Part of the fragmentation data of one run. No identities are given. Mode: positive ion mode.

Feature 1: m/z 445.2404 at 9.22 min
small peaks, ≤ 5 %: m/z 286.1122 / 428.2065 / 429.9370
mid-size peaks, 5–25 %: m/z 169.1944 / 223.1698 / 243.0130 / 269.1112 / 303.2507 / 322.9622 / 333.1266 / 341.1575 / 342.8589 / 355.9964 / 357.2172 / 360.0053 / 363.1605 / 373.3146 / 381.3771 / 384.9762 / 389.1862 / 401.2269 / 403.0790 / 404.0401 / 409.1374 / 410.3014
big peaks, > 25 %: m/z 427.2275 / 429.1409 / 436.8230

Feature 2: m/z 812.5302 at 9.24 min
small peaks, ≤ 5 %: m/z 628.1670 / 645.8485 / 794.3961
mid-size peaks, 5–25 %: m/z 454.2844 / 528.3195 / 751.4373 / 752.5878
big peaks, > 25 %: m/z 207.8885 / 605.5652 / 627.5543 / 714.6854 / 725.6285

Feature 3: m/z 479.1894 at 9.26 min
mid-size peaks, 5–25 %: m/z 369.1514 / 393.1655 / 447.2251 / 461.2892
big peaks, > 25 %: m/z 423.1354 / 449.1666

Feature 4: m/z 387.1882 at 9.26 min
mid-size peaks, 5–25 %: m/z 175.0127 / 231.0745 / 275.0636 / 387.1872
big peaks, > 25 %: m/z 331.1254

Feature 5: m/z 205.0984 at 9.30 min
mid-size peaks, 5–25 %: m/z 129.1334 / 135.1198 / 147.8920 / 152.0122 / 159.0768 / 163.1288 / 189.0527 / 197.1746
big peaks, > 25 %: m/z 145.0803 / 147.1099 / 149.1714 / 164.0226 / 187.1272 / 188.1875 / 201.1232 / 202.2001

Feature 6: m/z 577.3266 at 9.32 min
small peaks, ≤ 5 %: m/z 335.2885
mid-size peaks, 5–25 %: m/z 237.1638 / 368.3951 / 468.7015 / 475.3038 / 484.2054 / 491.9508 / 493.0305 / 499.4685 / 502.9105 / 514.1177 / 515.1148 / 516.2266 / 517.0381 / 517.8226 / 532.9565 / 536.2483 / 540.7772 / 542.0367 / 545.2490 / 568.7589 / 569.4105 / 571.1661
big peaks, > 25 %: m/z 415.3579 / 416.3584 / 519.2817 / 558.9689 / 560.0969

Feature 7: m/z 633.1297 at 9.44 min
mid-size peaks, 5–25 %: m/z 225.0383 / 269.1662 / 312.1406 / 327.3125 / 331.2538 / 384.2607 / 427.1507 / 454.1892 / 505.0480 / 513.4623 / 545.0743 / 547.8192 / 548.7653 / 557.2005 / 558.2951 / 559.6261 / 572.0260 / 575.4620 / 588.9765 / 595.4127 / 596.8646 / 601.2710 / 606.0701 / 614.1069
big peaks, > 25 %: m/z 265.2407 / 573.0580 / 615.3792 / 616.5398

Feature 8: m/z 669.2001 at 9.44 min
small peaks, ≤ 5 %: m/z 131.8675 / 185.9818 / 258.9229 / 372.0962 / 570.3038 / 644.4633
mid-size peaks, 5–25 %: m/z 114.1273 / 195.0016 / 227.0435 / 339.1684 / 429.9588 / 501.1015 / 543.4705
big peaks, > 25 %: m/z 283.1049 / 327.0941 / 383.1564 / 557.1606 / 613.2228

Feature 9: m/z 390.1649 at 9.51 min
small peaks, ≤ 5 %: m/z 332.1827
mid-size peaks, 5–25 %: m/z 325.1487 / 329.3349 / 333.1928 / 334.1259 / 335.0323
big peaks, > 25 %: m/z 372.1738 / 373.1617

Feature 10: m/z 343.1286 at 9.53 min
mid-size peaks, 5–25 %: m/z 221.0178 / 240.2389 / 325.1658
big peaks, > 25 %: m/z 104.9823 / 223.0067

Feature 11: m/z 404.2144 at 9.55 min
mid-size peaks, 5–25 %: m/z 187.2285 / 221.1200 / 223.0887 / 232.1364 / 254.8570 / 266.2491 / 283.1558 / 284.2133 / 285.1306 / 288.2103 / 297.1970 / 298.1920 / 330.8591 / 332.2695 / 345.1500 / 346.1952 / 348.1689 / 351.1866 / 359.9615 / 362.6697 / 368.3071
big peaks, > 25 %: m/z 319.0901 / 341.1454 / 343.9859 / 369.2838 / 386.1829 / 387.3553 / 395.8776

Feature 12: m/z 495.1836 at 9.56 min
small peaks, ≤ 5 %: m/z 410.1712
mid-size peaks, 5–25 %: m/z 147.1144 / 175.0126 / 179.0441 / 195.0386 / 209.0542 / 227.0431 / 239.0430 / 257.0529 / 329.1093 / 383.0592 / 479.0367 / 495.1834
big peaks, > 25 %: m/z 127.0136 / 181.0233 / 283.1052 / 313.1152 / 369.1770 / 439.1216

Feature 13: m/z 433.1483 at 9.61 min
small peaks, ≤ 5 %: m/z 98.9828 / 151.0132 / 159.0780 / 161.1301 / 163.0132 / 189.1608 / 210.9467 / 215.1396 / 223.0483 / 226.9834 / 279.1104
mid-size peaks, 5–25 %: m/z 147.1146 / 244.9936 / 321.0239 / 377.0860
big peaks, > 25 %: m/z 433.1475

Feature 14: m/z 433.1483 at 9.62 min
mid-size peaks, 5–25 %: m/z 215.0812 / 223.0175 / 245.0378 / 322.8347 / 335.1473 / 388.1928
big peaks, > 25 %: m/z 279.0485 / 321.0017 / 377.1176

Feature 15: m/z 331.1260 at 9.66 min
small peaks, ≤ 5 %: m/z 181.1323 / 271.2262 / 273.0667 / 301.1503
mid-size peaks, 5–25 %: m/z 211.2122 / 227.0459 / 253.0413 / 255.0151 / 313.2267
big peaks, > 25 %: m/z 174.9293 / 231.0239 / 275.0350

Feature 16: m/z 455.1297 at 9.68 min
small peaks, ≤ 5 %: m/z 285.1753 / 336.1749 / 347.3355 / 396.9372
mid-size peaks, 5–25 %: m/z 185.0786 / 248.9909 / 269.1880 / 271.2307 / 283.2852 / 316.1224 / 331.1993 / 335.1260 / 365.1869 / 396.0923 / 399.0604 / 405.3553 / 408.3497 / 409.3456 / 419.2996 / 422.4337 / 423.4719 / 428.1051 / 438.1251
big peaks, > 25 %: m/z 375.2593 / 391.2317 / 395.0517 / 436.4155 / 437.1927

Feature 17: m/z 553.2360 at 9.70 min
small peaks, ≤ 5 %: m/z 476.3923 / 508.9854 / 537.3979 / 551.3187
mid-size peaks, 5–25 %: m/z 455.2729 / 493.3616 / 497.2597 / 513.4298 / 536.3375 / 541.4501
big peaks, > 25 %: m/z 469.2322 / 495.3152 / 512.2289 / 535.3541

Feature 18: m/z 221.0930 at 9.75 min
small peaks, ≤ 5 %: m/z 147.1768 / 151.1299 / 153.1268
mid-size peaks, 5–25 %: m/z 105.0334 / 143.0878 / 161.0743 / 163.1009 / 165.0719 / 179.9054
big peaks, > 25 %: m/z 193.1151 / 203.1265

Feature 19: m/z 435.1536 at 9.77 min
small peaks, ≤ 5 %: m/z 224.1034 / 225.0847 / 229.0563 / 375.3401
mid-size peaks, 5–25 %: m/z 210.9341 / 217.1245 / 246.9915 / 279.1772 / 280.1620 / 281.1902 / 322.0530 / 337.2067 / 377.1737 / 378.0463 / 390.1484 / 417.2339
big peaks, > 25 %: m/z 320.9609 / 322.8958 / 324.9340 / 379.1279 / 403.2242

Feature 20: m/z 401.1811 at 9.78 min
big peaks, > 25 %: m/z 91.8819 / 156.8215 / 218.8243 / 219.8883 / 220.0370 / 234.8988 / 275.2651 / 294.2774 / 311.2919 / 344.8445 / 361.9558 / 383.3254

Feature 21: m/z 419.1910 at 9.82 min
small peaks, ≤ 5 %: m/z 123.0157 / 331.9146 / 391.1583 / 392.0789
mid-size peaks, 5–25 %: m/z 149.0442 / 201.1906 / 283.2131 / 301.2186 / 319.1931 / 345.0571 / 358.4302 / 359.3618 / 374.3235 / 375.2488 / 377.0150 / 378.1661 / 383.3225 / 387.2331 / 402.2910
big peaks, > 25 %: m/z 127.1454 / 275.0674 / 293.2075 / 401.3607

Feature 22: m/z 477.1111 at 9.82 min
small peaks, ≤ 5 %: m/z 94.9994 / 124.9355 / 125.0729 / 164.9185 / 254.0258 / 337.0178 / 393.0770
mid-size peaks, 5–25 %: m/z 224.9864 / 251.1340
big peaks, > 25 %: m/z 477.1101

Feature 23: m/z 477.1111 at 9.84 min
mid-size peaks, 5–25 %: m/z 128.9140 / 197.2056 / 221.1462 / 349.0626 / 357.1316 / 369.0985 / 379.1097 / 384.3533 / 393.0518 / 395.0933 / 398.2060 / 402.1778 / 403.2597 / 405.1267 / 413.4167 / 414.1464 / 417.0065 / 418.8737 / 432.9380 / 434.9716 / 441.2745 / 449.4979 / 450.3442 / 458.5002
big peaks, > 25 %: m/z 421.1318 / 459.3055 / 460.2714 / 468.7140

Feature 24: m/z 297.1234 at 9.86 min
mid-size peaks, 5–25 %: m/z 105.0723 / 193.1090 / 219.1854 / 239.1672 / 251.1533 / 261.2548 / 269.1674 / 279.9663
big peaks, > 25 %: m/z 279.1725

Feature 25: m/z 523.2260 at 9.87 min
small peaks, ≤ 5 %: m/z 98.8538
mid-size peaks, 5–25 %: m/z 117.0700 / 358.7386 / 394.3617 / 412.0340 / 422.2648 / 482.0864 / 505.0916
big peaks, > 25 %: m/z 108.0429

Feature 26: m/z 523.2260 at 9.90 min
small peaks, ≤ 5 %: m/z 425.1554 / 480.1380
mid-size peaks, 5–25 %: m/z 376.1469 / 433.4956 / 463.1927 / 479.0489 / 488.3379 / 511.9461
big peaks, > 25 %: m/z 465.2534 / 505.1966 / 506.2154

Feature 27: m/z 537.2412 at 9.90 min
mid-size peaks, 5–25 %: m/z 150.0408 / 167.0531 / 184.0706 / 205.9469 / 221.0809 / 222.0807 / 224.0573 / 257.0672 / 318.2442 / 341.0132 / 344.9720 / 345.9709 / 359.0218 / 359.1537 / 360.0201 / 369.1759 / 403.1389 / 415.0318 / 423.1276 / 469.1636
big peaks, > 25 %: m/z 147.0783 / 149.0427 / 281.0473 / 282.0478 / 299.0565 / 300.0577 / 416.0314 / 479.1890

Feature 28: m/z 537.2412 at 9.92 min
small peaks, ≤ 5 %: m/z 477.1435 / 501.1725
mid-size peaks, 5–25 %: m/z 281.0164 / 282.1260 / 519.3329
big peaks, > 25 %: m/z 403.1124 / 479.3336 / 504.1721 / 520.1351

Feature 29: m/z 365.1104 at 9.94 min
small peaks, ≤ 5 %: m/z 267.1523 / 311.0029
mid-size peaks, 5–25 %: m/z 221.1226 / 248.3026 / 291.2575 / 305.1095 / 307.0925 / 319.2695 / 321.1507 / 333.8132 / 348.1417
big peaks, > 25 %: m/z 337.0667 / 347.2612

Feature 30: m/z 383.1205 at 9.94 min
small peaks, ≤ 5 %: m/z 318.8508
big peaks, > 25 %: m/z 247.0691

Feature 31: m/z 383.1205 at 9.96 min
small peaks, ≤ 5 %: m/z 263.1065 / 323.1682
mid-size peaks, 5–25 %: m/z 365.0838
big peaks, > 25 %: m/z 246.9962 / 261.0240

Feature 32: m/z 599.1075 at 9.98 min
mid-size peaks, 5–25 %: m/z 184.2086 / 311.0279 / 332.7142 / 393.0861 / 410.3552 / 413.2944 / 454.2609 / 477.5710 / 500.9175 / 508.1979 / 509.3874 / 514.4359 / 517.3148 / 519.3397 / 527.1379 / 535.9929 / 558.0468 / 563.6215 / 564.3381 / 566.3196 / 590.3033
big peaks, > 25 %: m/z 298.2034 / 499.3073 / 539.1008 / 541.4449 / 554.7699 / 581.1927 / 582.3233

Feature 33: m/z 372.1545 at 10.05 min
small peaks, ≤ 5 %: m/z 108.0156 / 108.1236 / 213.0960 / 214.2629 / 222.8768 / 258.0755
mid-size peaks, 5–25 %: m/z 101.0584 / 106.0358 / 111.0423 / 112.0455 / 116.9672 / 129.0529 / 140.9891 / 192.0854 / 206.1008 / 245.9568 / 246.9570 / 269.2632 / 363.9496
big peaks, > 25 %: m/z 105.0321 / 195.0330 / 196.0362 / 205.0979 / 283.2584

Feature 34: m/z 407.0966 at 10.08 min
small peaks, ≤ 5 %: m/z 239.1693 / 357.2043 / 377.3245
mid-size peaks, 5–25 %: m/z 343.1257 / 344.2328 / 347.1989 / 350.3616 / 352.1050 / 366.1094 / 371.1875 / 372.1686 / 375.1478 / 390.1201
big peaks, > 25 %: m/z 351.0491 / 389.1732

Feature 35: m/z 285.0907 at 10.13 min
small peaks, ≤ 5 %: m/z 160.9980 / 165.1716 / 175.0224 / 244.0291
mid-size peaks, 5–25 %: m/z 169.1548 / 173.0931 / 203.0836 / 205.1653 / 222.9341 / 223.9113 / 225.1301 / 227.0054 / 228.1731 / 229.0763 / 231.1603 / 249.0717 / 252.2188 / 257.3013 / 268.1891
big peaks, > 25 %: m/z 239.2563 / 241.1373 / 243.1774 / 253.1005 / 267.3185

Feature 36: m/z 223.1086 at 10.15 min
small peaks, ≤ 5 %: m/z 122.9580 / 181.1706 / 206.2042
mid-size peaks, 5–25 %: m/z 107.0870 / 112.9548 / 137.1509 / 149.1032 / 153.1387 / 163.1667 / 165.9211 / 167.0273 / 179.0759 / 182.1501 / 195.1639 / 207.0814
big peaks, > 25 %: m/z 104.9677 / 145.0000 / 177.0858 / 205.1497

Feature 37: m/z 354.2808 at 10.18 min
mid-size peaks, 5–25 %: m/z 336.3670
big peaks, > 25 %: m/z 103.0602 / 175.0207 / 337.2324

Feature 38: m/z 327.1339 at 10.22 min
small peaks, ≤ 5 %: m/z 233.0328
mid-size peaks, 5–25 %: m/z 91.0531 / 129.0681 / 207.1137 / 249.0874 / 327.1335
big peaks, > 25 %: m/z 105.0321

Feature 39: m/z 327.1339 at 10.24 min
mid-size peaks, 5–25 %: m/z 128.9995 / 249.0286 / 250.9688 / 309.1995
big peaks, > 25 %: m/z 105.0055 / 205.0576 / 207.0622

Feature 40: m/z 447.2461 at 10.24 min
small peaks, ≤ 5 %: m/z 138.9906 / 229.0959 / 353.1855
mid-size peaks, 5–25 %: m/z 147.1144 / 163.0491 / 318.8516 / 335.0402 / 358.8943 / 407.7827 / 417.7789
big peaks, > 25 %: m/z 259.0095 / 391.1013

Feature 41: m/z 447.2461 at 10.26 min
small peaks, ≤ 5 %: m/z 361.4480
mid-size peaks, 5–25 %: m/z 141.1575 / 289.2036 / 353.0604 / 387.1959 / 429.1454 / 430.2829 / 431.0950
big peaks, > 25 %: m/z 391.1017

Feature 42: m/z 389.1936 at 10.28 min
small peaks, ≤ 5 %: m/z 326.1344
mid-size peaks, 5–25 %: m/z 221.0171 / 298.1404 / 371.1079
big peaks, > 25 %: m/z 222.0438 / 332.0956 / 333.0999

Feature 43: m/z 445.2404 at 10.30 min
mid-size peaks, 5–25 %: m/z 227.0606 / 255.1820 / 285.0294 / 292.1497 / 297.2849 / 309.2519 / 313.2292 / 328.2096 / 329.1144 / 337.3626 / 340.9014 / 349.0449 / 351.1472 / 369.1888 / 371.3346 / 385.1705 / 385.9206 / 389.2418 / 399.2993 / 400.8767 / 409.0494 / 413.3882 / 415.0678 / 428.1431
big peaks, > 25 %: m/z 387.0909 / 427.2010 / 429.0564 / 436.7866

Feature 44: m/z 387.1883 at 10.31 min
mid-size peaks, 5–25 %: m/z 175.0129 / 231.0748 / 275.0641 / 387.1879
big peaks, > 25 %: m/z 331.1260

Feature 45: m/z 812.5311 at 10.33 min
small peaks, ≤ 5 %: m/z 776.8263 / 803.2432
mid-size peaks, 5–25 %: m/z 454.2257 / 794.4498
big peaks, > 25 %: m/z 207.8852 / 605.5996 / 627.5428 / 714.6996 / 725.5319

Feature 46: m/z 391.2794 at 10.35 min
small peaks, ≤ 5 %: m/z 248.2117
mid-size peaks, 5–25 %: m/z 113.0451 / 166.9704 / 168.0484 / 261.0362 / 262.0663 / 306.9368 / 329.1555 / 333.0046 / 357.2168 / 358.2942 / 375.1986 / 383.3064 / 383.9965
big peaks, > 25 %: m/z 148.9556 / 150.0038 / 279.1310 / 280.1078 / 337.0641 / 374.1576

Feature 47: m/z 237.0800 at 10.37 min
small peaks, ≤ 5 %: m/z 227.9220
mid-size peaks, 5–25 %: m/z 134.9766
big peaks, > 25 %: m/z 116.9664 / 195.0330

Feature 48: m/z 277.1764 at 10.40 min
mid-size peaks, 5–25 %: m/z 165.0522 / 193.1192
big peaks, > 25 %: m/z 221.1138 / 277.1757

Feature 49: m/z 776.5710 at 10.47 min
small peaks, ≤ 5 %: m/z 716.7227 / 758.5153
mid-size peaks, 5–25 %: m/z 759.5713
big peaks, > 25 %: m/z 591.6591

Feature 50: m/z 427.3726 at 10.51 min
small peaks, ≤ 5 %: m/z 305.1115
mid-size peaks, 5–25 %: m/z 147.0635 / 269.2073 / 409.2224
big peaks, > 25 %: m/z 101.0584 / 111.0425 / 129.0528

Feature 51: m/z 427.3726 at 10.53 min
small peaks, ≤ 5 %: m/z 410.1961
mid-size peaks, 5–25 %: m/z 128.9732 / 409.1454
big peaks, > 25 %: m/z 269.1465 / 287.1403

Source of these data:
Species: Homo sapiens
Instrument: LTQ Orbitrap Velos
Strain: Calu-3
Material: cultured lung cells, lipid extract
Method: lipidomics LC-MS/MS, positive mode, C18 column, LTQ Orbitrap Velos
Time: 48 h
Treatment: pandemic H1N1 influenza virus (Cal04)
Extract: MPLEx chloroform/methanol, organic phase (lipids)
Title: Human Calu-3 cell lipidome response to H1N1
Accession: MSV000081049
